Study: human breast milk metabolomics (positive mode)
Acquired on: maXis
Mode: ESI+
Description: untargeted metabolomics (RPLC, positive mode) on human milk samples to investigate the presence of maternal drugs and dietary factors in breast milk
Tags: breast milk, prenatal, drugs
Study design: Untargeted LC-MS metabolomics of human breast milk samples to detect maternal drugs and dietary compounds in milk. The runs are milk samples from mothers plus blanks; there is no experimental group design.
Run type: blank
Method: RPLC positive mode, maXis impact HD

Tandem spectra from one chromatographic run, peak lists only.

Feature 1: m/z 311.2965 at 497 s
strong (>30%): 116.1098 151.1127 270.2723 123.1199 113.0598 97.0470 79.0572 95.0463 109.1023 85.0286 252.1395 185.0405 253.1569 120.0814 121.0986 211.2299 95.0826 121.1205 99.0804 102.0955 135.0432 256.2594

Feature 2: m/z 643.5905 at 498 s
strong (>30%): 171.0158 391.3069 121.0143 643.5892 153.0052 137.0100
medium (5-30%): 155.0211 392.3085 154.0050 374.3006 373.2999 393.3068 172.0180 156.0215 363.2821 407.3064 625.5720
weak (<5%): 139.0234 391.3682 641.4869 626.5918 389.2875

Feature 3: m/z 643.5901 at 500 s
strong (>30%): 171.0156 391.3096 153.0048 643.5928 121.0157 137.0095
medium (5-30%): 155.0208 392.3092 407.3039 172.0177 373.3041 393.3096 154.0089 173.0146 139.0031 174.0128 122.0133 332.1165 139.0246 625.5788 138.0100 389.2910

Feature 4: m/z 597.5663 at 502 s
strong (>30%): 597.5665
medium (5-30%): 345.2843 117.0387 113.0787 579.5612 99.0644 109.1004 595.3896
weak (<5%): 117.0728 131.0885 595.3371 313.2970 135.1172 247.2107 149.0308 97.1000 145.1159 327.2750 295.2841 143.1090 205.1355 90.0404

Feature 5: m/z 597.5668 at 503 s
strong (>30%): 597.5667
medium (5-30%): 345.2828 113.0793 313.2916 579.5490
weak (<5%): 99.0639 117.0388 346.2852 147.0834 127.0967 595.3512 167.1835 331.3082 131.0906 117.0728 107.0524 269.2277 580.5537 132.0880 163.1229 267.2718 374.1423

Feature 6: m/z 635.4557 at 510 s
strong (>30%): 87.0452 329.2440 203.1303 175.1356 117.0919 145.0897
medium (5-30%): 233.1790 172.1000 633.4724 632.5305 115.0739 117.1161 325.8413 577.4408 82.0707 632.4451 176.1372 381.1881 214.1172 234.1759 487.4017 506.5579

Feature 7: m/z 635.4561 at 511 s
strong (>30%): 87.0461 203.1275 117.0923 175.1341
medium (5-30%): 349.2639 633.4409 233.1726 155.1096 329.2447 261.1683 183.0665 159.0793 534.3315 399.3333 277.1819 157.1246 168.1022 313.0695 317.2229 88.0502 391.3141 188.0950

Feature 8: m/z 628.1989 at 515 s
strong (>30%): 355.0728 223.0659 299.0645 285.0114 356.0728 225.0457
medium (5-30%): 359.0308 371.1031 357.0705 300.0638 286.0115 281.0545 341.0195 301.0623 167.0559 224.0681 266.9998 372.1061 360.0325 373.0955 287.0092 226.0470

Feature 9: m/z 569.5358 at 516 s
strong (>30%): 569.5333
medium (5-30%): 97.1019 311.3060 551.5290 91.0573 97.0647 88.0745 523.4265 567.3710 123.1240 294.8939 399.0555 344.8929 127.1129 157.0044 112.8740 113.0753 264.2574 261.2234 294.2422 137.0558 213.1179

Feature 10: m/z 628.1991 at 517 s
strong (>30%): 355.0733 299.0641 223.0661 285.0122 356.0731 225.0454 359.0315
medium (5-30%): 300.0647 371.1037 286.0120 357.0712 301.0636 281.0526 267.0018 360.0307 224.0673 429.0904 149.0465 167.0569 226.0460 287.0097 361.0294

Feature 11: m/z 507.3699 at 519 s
strong (>30%): 507.3681
medium (5-30%): 505.3443 254.9653 171.0132 505.3933 109.1077 459.3922 195.1002 195.1047 381.3322 461.3552 153.0077 111.1175 79.9187 421.2804 171.0572 415.3771 371.2552 191.0347 145.1064 117.0729 254.2085

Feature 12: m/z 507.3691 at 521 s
strong (>30%): 507.3678
medium (5-30%): 505.3894 505.3515 382.3347 195.1021 459.3513 505.4247 145.1160 99.0489 381.3281 155.1024 107.9677 134.0957 505.3070 114.0896 199.1303 181.1782 245.1938 223.2177 228.2357 124.0988 175.1002

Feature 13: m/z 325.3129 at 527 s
strong (>30%): 284.2969 95.0891
medium (5-30%): 93.0743 285.3036 102.0937 325.3139 149.1365 157.1143 111.0841 135.1197 107.0891 109.1006 130.1240 167.1433 151.0862 282.3192 113.0960 238.1270 156.1093 96.0900 98.9837 97.1040

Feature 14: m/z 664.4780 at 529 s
strong (>30%): 87.0452 326.3430 117.0915 203.1289 233.1811
medium (5-30%): 338.3469 175.1355 649.4139 145.0929 393.3012 325.3151 331.2108 313.2252 115.0762 88.0498 322.3188 407.3132 575.3191 339.3453 377.2565 661.4163 261.1728

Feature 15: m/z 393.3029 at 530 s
strong (>30%): 393.3024
medium (5-30%): 281.1745 149.0254
weak (<5%): 282.1790 150.0259 111.0478 207.1666 292.7418 107.0871 235.1464 325.2335 167.0030 277.2496 143.1477 279.1560 109.1050 79.0541 375.3255 362.4370 189.1280 242.1538 391.3214

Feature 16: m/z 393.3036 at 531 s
strong (>30%): 393.3026
medium (5-30%): 281.1762 149.0254
weak (<5%): 282.1790 150.0278 203.0236 283.1760 111.0441 129.0551 214.2204 184.0587 209.9476 149.1020 180.0944 81.0694 121.0311 114.1113 335.3343 207.1802 387.2666

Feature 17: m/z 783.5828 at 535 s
strong (>30%): 393.3026 413.2715
medium (5-30%): 394.3062 414.2746 301.1459
weak (<5%): 395.3089

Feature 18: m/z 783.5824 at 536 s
strong (>30%): 393.3024 413.2711
medium (5-30%): 394.3054 414.2744 301.1436 395.3096

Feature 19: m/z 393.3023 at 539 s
strong (>30%): 149.0261
medium (5-30%): 393.3018 150.0307 95.0890 167.0373
weak (<5%): 149.1351 121.0382

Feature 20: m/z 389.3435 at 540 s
strong (>30%): 149.0260
medium (5-30%): 389.3429 111.0459 101.0598 129.0553 387.3262 345.3173 387.3759 150.0283 130.0643 255.2283 232.1295 97.0809 203.1395 136.1297 277.0679 242.1511
weak (<5%): 163.0731 152.0388 131.0614 91.0548 97.0672

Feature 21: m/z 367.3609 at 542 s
strong (>30%): 109.1038 95.0863 247.7260 101.0670 166.9827 219.2187 160.1393 166.1748 231.2219 107.0871 266.2696 197.1866 221.1152 137.1009 169.1563 198.1312 215.1438 128.1399 161.0992 305.3244 129.0599 243.2133

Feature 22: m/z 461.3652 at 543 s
strong (>30%): 461.3648 459.3855
medium (5-30%): 415.3546 137.1330 325.0370 449.4585 459.3452 384.2087 97.1046 117.0951 171.1154 255.9497 109.1040 368.4454 187.1407 146.1038 320.3592 179.1089 395.3856 195.1320 299.1989 153.0972

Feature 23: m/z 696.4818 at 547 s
strong (>30%): 87.0461 203.1321 117.0937 261.1750
medium (5-30%): 233.1791 88.0481 145.0878 175.1356 417.2538 115.0778 319.2144 649.4219 234.1811 341.1993 157.1250 399.2481 675.4572 591.3767 231.1678 675.9519 173.1132 515.3282

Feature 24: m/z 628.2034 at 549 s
strong (>30%): 355.0754 223.0677 299.0670 285.0144 356.0746 225.0481 359.0343
medium (5-30%): 300.0667 357.0740 371.1052 267.0035 224.0681 301.0624 226.0487 286.0125 167.0601 281.0570 297.0875 287.0106 149.0471 207.0365 429.0956

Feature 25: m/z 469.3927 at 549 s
strong (>30%): 469.3933
medium (5-30%): 171.0161 433.3136 155.0209 93.0692
weak (<5%): 79.0580 466.5432 467.3643 281.2467 173.0845 95.0886 113.1074 115.0799 335.3134 131.0936 407.3941 441.9600 425.4310 123.1140 119.0913 246.0431 195.0713

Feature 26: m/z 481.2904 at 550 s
strong (>30%): 481.2925
medium (5-30%): 150.1358 478.3609 479.3790 149.1350 128.1492 109.1003 179.0055 330.2512 150.0676 163.1457 401.3415 103.0419 107.0842 173.1342 174.0168 307.2785 441.3117 133.1066 139.1161 99.0853 101.0959

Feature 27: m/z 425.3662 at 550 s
strong (>30%): 425.3654
medium (5-30%): 109.1054 149.0483 123.1208 149.1373 167.0569 423.3402 391.3553
weak (<5%): 137.1337 391.3885 406.3739 165.1670 151.1572 361.3630 170.1629 105.0698 91.0552 244.2009 355.3424 181.0567 139.1151 166.1315

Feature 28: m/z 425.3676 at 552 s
strong (>30%): 425.3669
medium (5-30%): 174.9949 137.1308 405.3732 109.1047 167.0591 123.0835
weak (<5%): 161.1391 149.1362 181.0624 158.9977 392.4128 423.3473 83.0869 315.1166 174.0960 213.0444 343.2376 189.0074 387.3684 179.1443 95.0864

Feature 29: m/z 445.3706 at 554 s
strong (>30%): 445.3707
medium (5-30%): 443.3554 284.6986 185.1573 309.2865 401.3360 109.1032 443.3961 215.1305 135.1258 377.3374 107.0928 143.1511 149.0981 133.1023 171.1436 187.0119 205.1949 95.0863 431.3117 117.0742 357.2247

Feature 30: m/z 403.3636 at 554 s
strong (>30%): 403.3588
medium (5-30%): 149.0479 401.3432 151.0272 195.0704 329.1010 121.0805 113.0951 167.0559 107.0917 127.0830 169.0450 208.1354 350.4233 225.0563 379.2512 239.1337 283.2678 284.2745 369.0276 178.0765 212.0945
